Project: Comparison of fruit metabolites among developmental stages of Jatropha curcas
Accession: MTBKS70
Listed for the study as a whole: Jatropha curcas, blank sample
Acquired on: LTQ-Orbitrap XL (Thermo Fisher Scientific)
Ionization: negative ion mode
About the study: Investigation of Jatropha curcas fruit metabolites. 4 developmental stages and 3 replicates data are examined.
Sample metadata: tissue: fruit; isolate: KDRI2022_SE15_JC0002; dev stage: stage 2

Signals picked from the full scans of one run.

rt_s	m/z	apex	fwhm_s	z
2235	449.230	5.8e5	14	1
2235	461.217	5.3e5	19	1
2244	658.315	1.0e6	12	1
2244	529.175	6.9e5	14	1
2244	619.420	6.4e5	10	1
2244	291.196	3.0e5	12	-
2244	372.202	2.6e5	12	1
2244	804.537	1.8e5	14	1
2244	743.448	1.5e5	12	1
2246	345.183	6.0e5	10	1
2246	355.212	5.3e5	14	1
2246	489.269	2.2e5	12	1
2248	517.243	2.0e5	10	-
2251	440.927	8.1e5	528	-
2251	659.392	7.1e5	432	-
2251	1146.686	5.3e5	535	-
2251	528.164	2.9e5	181	-
2251	569.073	2.6e5	428	-
2251	571.070	2.0e5	16	-
2251	1320.650	1.8e5	183	-
2253	438.930	5.9e5	142	-
2253	782.343	1.2e5	139	-
2253	535.266	1.0e5	26	1
2258	566.344	4.9e5	26	1
2258	843.432	1.6e5	28	-
2260	394.107	6.4e5	220	1
2260	442.924	4.0e5	86	-
2260	962.495	2.7e5	179	-
2260	399.024	2.0e5	84	1
2260	441.930	1.3e5	118	-
2260	714.292	1.2e5	23	-
2260	215.032	1.2e5	72	-
2260	266.964	1.1e5	28	-
2263	325.201	3.4e5	11	1
2263	307.191	1.0e5	11	-
2265	465.224	7.6e5	12	1
2270	694.229	1.1e5	10	-
2272	823.369	3.0e5	12	1
2272	654.323	1.1e5	12	-
2272	427.232	1.1e5	10	-
2274	277.216	4.1e5	10	1
2274	949.529	3.4e5	9	1
2274	969.592	1.3e5	10	1
2276	1304.586	1.4e5	12	1
2277	293.211	2.6e5	14	1
2279	447.214	4.1e5	16	1
2279	385.258	2.2e5	11	1
2279	211.133	1.1e5	12	-
2279	448.254	1.0e5	11	-
2281	431.264	3.7e5	9	1
2281	421.235	1.9e5	11	1
2281	380.975	1.6e5	14	-
2283	444.971	2.7e5	14	-
2283	585.201	2.7e5	12	1
2283	428.227	1.2e5	12	-
2284	401.209	4.6e5	11	1
2284	714.340	3.1e5	12	1
2288	341.232	1.2e5	12	-
2293	431.219	3.3e5	18	1
2293	152.995	1.8e5	19	-
2299	1448.786	3.4e5	179	-
2299	133.014	1.5e5	123	-
2300	311.222	4.8e5	11	-
2300	463.232	4.6e5	12	1
2302	658.314	1.1e5	11	-
2306	876.327	3.8e5	540	-
2306	1322.647	1.3e5	116	-
2306	699.216	1.1e5	88	-
2309	446.238	4.1e5	34	-
2311	411.238	1.9e5	14	-
2314	1026.482	1.9e5	12	1
2314	277.216	1.8e5	25	1
2316	677.373	1.3e5	12	1
2316	713.350	1.2e5	12	1
2316	897.342	1.1e5	11	1
2318	447.214	1.3e5	12	1
2320	307.191	1.9e5	12	-
2322	463.232	3.6e5	14	-
2323	325.201	2.1e5	14	1
2325	113.024	4.3e5	147	-
2325	427.232	1.1e5	12	-
2325	580.323	9.9e4	12	-
2330	339.199	3.4e5	72	1
2330	239.128	1.4e5	11	-
2332	655.237	1.5e5	11	1
2334	568.070	9.5e5	540	-
2334	1145.683	7.9e5	540	-
2334	660.396	2.5e5	277	-
2334	431.264	1.4e5	11	-
2334	384.078	1.2e5	100	-
2336	963.499	1.3e5	179	-
2337	403.224	3.2e5	12	1
2337	443.206	3.1e5	12	1
2337	716.356	3.0e5	11	1
2337	587.216	2.3e5	12	1
2337	572.064	1.2e5	178	-
2341	325.201	3.4e5	14	1
2343	349.105	8.8e5	540	-
2343	439.933	1.1e5	125	-
2343	311.186	9.9e4	7	-
2348	293.175	1.7e5	11	-
2352	350.097	2.1e5	432	-
2352	835.352	1.1e5	56	1
2353	660.330	8.0e5	10	1
2353	357.227	3.0e5	12	1
2353	518.251	2.9e5	12	1
2353	208.063	2.2e5	540	-
2353	374.217	1.4e5	12	-
2355	531.190	4.3e5	12	1
2355	623.451	3.5e5	9	1
2355	293.211	1.8e5	9	-
2355	491.285	1.4e5	9	-
2355	313.237	9.9e4	12	-
2357	347.198	3.0e5	12	-
2362	723.378	6.9e5	12	1
2362	414.256	1.1e5	9	-
2362	1026.482	9.8e4	11	-
2364	593.271	9.1e5	40	1
2365	325.201	1.7e5	10	-
2371	658.314	5.7e5	12	1
2371	529.174	5.1e5	12	1
2371	647.326	1.1e5	10	-
2372	345.183	3.4e5	12	1
2372	619.419	2.1e5	9	1
2372	372.201	1.5e5	10	-
2372	291.196	1.3e5	12	-
2372	240.136	1.1e5	12	-
2372	489.268	1.1e5	12	-
2376	429.248	5.6e5	14	1
2386	486.284	1.5e5	32	-
2390	1450.792	1.6e5	129	-
2392	570.067	7.1e5	540	-
2392	485.281	4.7e5	39	-
2392	1147.690	2.0e5	181	-
2392	1321.645	1.7e5	174	-
2392	133.014	1.5e5	48	-
2392	877.329	1.4e5	204	1
2392	1135.654	1.1e5	71	-
2400	529.174	1.9e5	14	1
2400	305.175	1.5e5	9	-
2402	658.314	1.9e5	11	1
2404	405.267	1.1e5	20	-
2408	832.504	1.6e5	5	-
2409	1082.507	8.3e5	13	1
2409	925.533	6.6e5	13	1
2411	449.230	1.0e5	15	-
2413	313.238	2.0e5	11	1
2417	1319.646	2.2e5	427	-
2417	653.373	1.1e5	11	-
2419	1002.482	1.5e5	11	1
2422	502.292	3.6e5	14	1
2422	593.271	3.4e5	16	1
2422	832.499	1.4e5	9	-
2424	327.217	4.3e5	18	1
2424	566.344	1.7e5	34	-
2427	445.234	2.4e5	35	-
2429	279.232	3.7e5	14	1
2429	953.561	3.4e5	9	1
2429	1306.602	1.6e5	14	1
2429	656.339	1.3e5	11	-
2431	825.385	2.8e5	14	1
2433	993.592	2.1e5	12	1
2433	960.555	1.5e5	14	1
2434	1004.568	1.7e5	10	1
2436	1044.599	1.6e5	9	1
2436	876.393	1.6e5	12	1
2438	865.416	2.9e5	16	1
2438	552.284	1.5e5	16	-
2438	1079.628	1.0e5	9	-
2440	1000.586	3.7e5	14	1
2440	736.276	2.5e5	17	1
2440	1011.563	2.2e5	10	1
2443	307.191	1.2e5	12	-
2443	929.501	1.2e5	14	1
2445	461.217	1.5e5	17	-
2445	1097.666	9.8e4	31	-
2446	862.414	2.9e5	12	1
2446	589.232	1.6e5	10	-
2446	277.216	9.9e4	15	-
2448	255.232	5.8e5	32	-
2448	997.583	4.6e5	10	1
2448	339.199	2.2e5	39	1
2448	549.282	2.0e5	10	1
2448	405.240	2.0e5	10	1
2448	718.372	2.0e5	10	1
2448	483.259	1.5e5	15	-
2448	733.274	1.4e5	12	1
2448	513.305	1.0e5	10	-
2452	1313.597	2.0e5	31	-
2453	967.550	4.5e5	22	1
2453	256.236	1.3e5	27	-
2455	494.967	1.8e5	17	-
2455	449.229	1.4e5	17	1
2457	309.206	4.7e5	12	1
2457	832.380	2.0e5	31	1
2457	1314.600	1.6e5	24	1
2457	430.972	1.6e5	12	-
2467	347.198	2.2e5	13	1
2467	327.217	2.0e5	12	1
2469	531.190	4.1e5	12	1
2469	660.330	3.3e5	12	1
2472	415.269	3.6e5	13	-
2474	1407.591	1.1e5	17	1
2475	580.266	1.4e5	14	-
2475	1002.481	1.3e5	12	1
2477	699.378	8.9e5	12	1
2480	431.264	4.7e5	10	1
2480	593.271	3.5e5	14	1
2480	825.385	9.8e4	14	1
2486	309.206	2.8e5	12	1
2486	659.258	2.5e5	76	1
2486	862.414	2.0e5	12	1
2486	549.282	1.3e5	12	-
2486	431.243	1.1e5	12	-
2486	733.274	1.0e5	16	1
2487	527.284	1.6e5	14	-
2489	725.394	1.9e5	12	1
2489	215.032	1.1e5	23	-
2493	562.313	9.9e5	18	1
2493	583.398	8.5e5	11	1
2493	337.201	7.6e5	12	1
2493	327.172	2.4e5	11	1
2493	701.437	1.7e5	11	1
2493	678.551	1.1e5	21	-
2493	416.088	1.0e5	35	-
2494	640.304	2.5e5	12	1
2494	511.164	2.2e5	12	1
2496	152.995	2.4e5	56	-
2500	585.414	1.7e5	11	1
2503	758.343	2.7e5	33	1
2503	329.188	2.6e5	10	1
2503	171.102	9.8e4	16	-
2505	587.430	5.2e5	9	1
2505	339.217	4.9e5	12	1
2505	513.180	2.8e5	12	1
2505	703.453	1.6e5	10	1
2507	275.201	7.2e5	10	1
2507	642.319	6.1e5	12	1
2514	1050.290	1.2e5	150	-
2515	577.266	6.2e5	14	1
2515	1449.789	2.9e5	361	-
2515	591.279	1.1e5	12	1
2523	587.430	3.7e5	7	1
2523	513.180	1.9e5	10	-
2523	473.274	1.0e5	12	-
2526	519.271	1.5e5	64	-
2528	603.424	1.3e5	9	1
2529	339.199	3.6e5	35	1
2531	658.315	5.4e5	11	1
2531	529.174	2.8e5	12	1
2531	345.183	2.6e5	11	-
2531	355.212	1.6e5	11	-
2533	619.419	2.1e5	9	1
2533	273.185	9.8e4	9	-
2542	833.356	1.4e5	78	-
2542	725.394	1.0e5	14	-
2544	659.237	3.0e5	12	1
2544	277.216	3.0e5	12	1
2544	447.237	2.6e5	11	1
2544	749.482	2.6e5	7	1
2544	319.227	2.6e5	11	1
2545	788.377	5.9e5	14	1
2545	475.245	4.0e5	11	1
2545	291.232	3.5e5	11	1
2545	439.269	1.5e5	12	-
2551	119.035	1.9e5	53	-
2551	1051.283	1.6e5	257	-
2556	520.266	2.2e5	18	1
2558	474.261	8.3e5	18	1
2558	169.014	5.0e5	185	-
2560	802.558	1.5e5	101	1
2560	417.203	1.5e5	12	-
2563	323.222	2.0e5	11	-
2563	384.078	1.1e5	78	-
2568	1181.433	9.8e4	21	-
2574	207.050	1.3e5	37	-
2581	788.377	7.4e5	12	1
2581	291.232	4.0e5	12	1
2581	277.216	3.2e5	12	1
2581	659.237	3.1e5	14	1
2581	439.268	2.3e5	12	1
2581	502.264	1.2e5	14	-
2583	475.245	4.2e5	16	1
2583	319.227	2.9e5	12	1
2583	969.576	2.0e5	9	1
2583	878.409	1.8e5	11	1
2593	595.287	7.4e5	39	1
2593	405.263	2.2e5	9	1
2595	405.203	1.2e5	21	-
2600	375.292	1.6e5	27	-
2604	561.326	3.0e5	12	1
2607	291.196	9.0e5	12	1
2607	119.035	1.3e5	51	-
2611	719.191	1.6e5	132	-
2616	1049.287	2.6e5	272	-
2632	544.964	1.4e5	21	-
2632	591.461	1.3e5	14	1
2632	322.122	1.1e5	113	-
2632	277.216	1.0e5	26	-
2634	504.308	4.1e5	18	1
2634	1180.432	2.2e5	297	-
2634	331.204	1.2e5	14	-
2634	699.216	1.0e5	103	-
2636	515.195	1.3e5	18	1
2637	644.335	2.2e5	18	-
2637	529.300	1.9e5	11	1
2637	341.232	1.3e5	16	-
2641	699.205	1.2e5	181	-
2643	698.213	4.6e5	540	-
2646	561.326	1.2e5	14	1
2651	862.519	2.4e5	12	1
2653	293.211	8.7e5	17	1
2653	660.330	1.9e5	12	1
2655	721.463	2.9e5	10	1
2662	630.206	1.3e5	38	-
2662	1129.726	1.1e5	47	-
2662	478.292	1.0e5	17	-
2665	152.995	6.0e5	21	-
2665	1239.560	2.7e5	54	1
2667	758.343	9.6e5	54	1
2667	819.476	5.6e5	38	1
2667	629.203	3.5e5	50	-
2667	631.200	2.2e5	48	1
2667	845.492	2.0e5	31	-
2667	893.513	1.7e5	29	-
2667	1159.773	1.1e5	43	1
2674	152.995	5.9e5	28	-
2681	784.359	1.8e5	41	-
2682	455.240	3.4e5	36	1
2684	339.199	5.7e5	30	1
2686	381.263	1.2e5	12	-
2688	485.310	1.2e5	16	-
2695	179.056	6.3e5	74	-
2695	751.537	1.8e5	239	-
2700	928.566	2.6e5	28	-
2702	487.289	6.3e5	12	1
2703	504.308	1.9e5	25	-
2703	790.393	1.5e5	12	1
2705	505.300	4.9e5	12	1
2707	867.432	2.6e5	27	1
2707	740.289	1.4e5	23	1
2709	738.292	1.9e5	21	-
2709	554.300	1.8e5	27	-
2709	929.569	1.1e5	28	-
2709	293.211	1.1e5	12	-
2710	579.282	1.0e6	18	1
2733	293.211	2.8e5	9	1
2737	297.152	7.8e5	23	1
2737	1095.473	1.1e5	12	1
2739	537.326	1.0e5	11	-
2741	790.393	1.7e5	14	1
2741	477.261	1.4e5	12	1
2742	487.290	6.1e5	12	1
2744	990.679	2.5e5	71	-
2744	595.287	2.3e5	25	1
2746	191.056	3.3e5	54	-
2751	704.566	1.3e5	97	1
2753	1064.698	1.1e5	25	-
2755	423.250	2.3e5	56	-
2758	865.294	1.9e5	314	-
2762	991.682	1.7e5	74	-
2764	152.995	1.0e6	7	-
2764	531.316	2.2e5	10	1
2769	293.211	1.8e5	10	-
2769	497.134	1.0e5	10	-
2772	323.171	1.8e5	10	-
2772	277.165	1.1e5	8	-
2774	431.208	3.3e5	20	-
2774	431.230	3.1e5	19	-
2774	841.461	2.8e5	36	1
2774	782.335	2.1e5	36	-
2775	1262.548	4.3e5	41	-
2775	1181.758	2.7e5	43	1
2775	654.188	1.9e5	31	-
2775	431.200	1.7e5	25	-
2775	431.235	1.5e5	29	-
2775	611.282	1.3e5	36	-
2775	431.196	1.1e5	24	-
2777	1151.711	3.7e5	37	1
2777	171.006	2.4e5	25	-
2777	1147.816	1.1e5	31	1
2779	1073.797	2.6e5	43	-
2779	855.476	1.1e5	27	1
2779	477.224	1.0e5	29	-
2779	321.210	1.0e5	37	-
2781	1045.613	1.5e5	32	1
2782	1261.544	6.6e5	50	-
2786	1263.550	1.7e5	43	1
2787	1074.801	2.0e5	36	-
2787	431.205	1.6e5	29	-
2787	595.287	1.3e5	24	1
2789	499.206	1.2e5	46	-
2791	729.378	2.5e5	20	1
2791	939.731	1.2e5	17	1
2806	571.070	1.2e5	116	-
2813	570.067	4.7e5	209	-
2813	1321.645	1.7e5	102	-
2815	594.961	1.6e5	21	-
2818	433.226	1.2e5	16	-
2827	572.064	1.0e5	49	-
